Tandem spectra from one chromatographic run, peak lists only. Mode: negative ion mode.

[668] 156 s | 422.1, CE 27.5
M/Z|Intensity [%]
334.1|5.8
378.0|30.4
379.1|2.5
405.0|100.0
406.1|4.6

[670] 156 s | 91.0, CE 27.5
M/Z|Intensity [%]
58.9|8.3
70.8|9.2
89.0|3.9
91.1|100.0

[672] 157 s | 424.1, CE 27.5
M/Z|Intensity [%]
335.0|1.6
345.1|1.8
379.0|19.8
380.3|3.1
406.0|46.3
407.0|100.0
408.0|1.7

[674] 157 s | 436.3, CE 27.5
M/Z|Intensity [%]
245.0|1.6
286.1|1.0
313.2|1.7
341.2|8.9
345.0|1.2
360.2|7.8
361.2|1.4
363.1|2.8
364.2|1.1
375.2|1.1
376.0|1.1
377.1|7.3
378.0|3.7
392.1|1.2
417.1|1.0
418.2|2.9
419.1|100.0
420.1|25.0

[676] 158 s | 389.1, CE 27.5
M/Z|Intensity [%]
195.0|3.5
230.1|2.7
231.2|3.4
233.0|4.3
245.2|6.3
246.2|1.4
248.0|7.7
249.1|1.3
263.1|33.5
264.2|5.4
274.1|1.9
275.2|1.3
277.2|1.1
289.1|15.7
290.1|2.7
292.1|3.5
307.1|100.0
308.1|14.5
309.1|4.2
374.1|2.8

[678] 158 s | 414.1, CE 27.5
M/Z|Intensity [%]
148.1|1.9
190.0|16.3
192.1|3.2
205.0|1.6
275.0|2.2
293.1|3.9
294.1|3.8
311.1|2.7
323.3|2.6
334.2|3.8
341.1|54.3
342.1|2.0
352.5|3.5
353.1|31.0
354.2|2.4
355.3|1.4
370.2|2.6
378.3|2.1
379.2|2.7
396.3|22.2
397.1|100.0
398.1|3.5

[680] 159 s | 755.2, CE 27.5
M/Z|Intensity [%]
696.0|1.4
702.2|1.2
711.1|15.1
711.9|1.8
718.1|13.8
719.0|1.3
724.1|4.8
733.1|100.0
733.9|12.1
740.1|20.9
740.9|3.3

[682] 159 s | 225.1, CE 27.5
M/Z|Intensity [%]
81.0|18.5
83.0|100.0
84.0|4.3
125.0|7.4
125.9|1.5
143.0|21.8
181.1|2.3
192.2|2.8
206.0|1.4
207.2|49.5
208.2|4.4
209.1|11.0
210.1|1.6
225.2|1.2

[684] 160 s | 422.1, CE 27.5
M/Z|Intensity [%]
334.2|6.8
378.0|29.8
379.2|1.4
404.9|100.0
406.0|2.1

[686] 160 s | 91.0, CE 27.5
M/Z|Intensity [%]
59.0|6.3
71.0|5.8
88.9|4.5
91.0|100.0

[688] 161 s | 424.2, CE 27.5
M/Z|Intensity [%]
201.1|1.5
263.1|1.6
335.1|1.8
379.1|12.9
380.0|3.2
406.0|37.3
407.1|100.0
408.1|8.9

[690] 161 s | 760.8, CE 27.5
M/Z|Intensity [%]
649.1|2.1
654.7|1.3
665.2|1.8
674.8|2.2
691.6|6.0
695.3|1.7
697.6|40.7
698.4|1.5
703.4|1.5
709.7|2.3
716.5|1.5
724.8|5.4
729.1|4.5
730.3|11.6
730.9|3.1
737.6|2.4
741.3|2.3
742.4|4.5
743.3|9.1
749.0|100.0
749.8|6.8
751.0|1.5

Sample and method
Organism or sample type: Rattus norvegicus
Acquired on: Thermo Q Exactive Orbitrap
Study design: Study of cerebral metabolite pools in rat brain after acute cocaine injection and after withdrawal following repeated cocaine, compared with controls.
Sample: method: negative mode, reversed phase C18-PFP; material: brain tissue; chromatography: Reversed phase; ACE Excel 2 C18-PFP (100 x 2.1mm, 2um)
Study: Cocaine administration and withdrawal
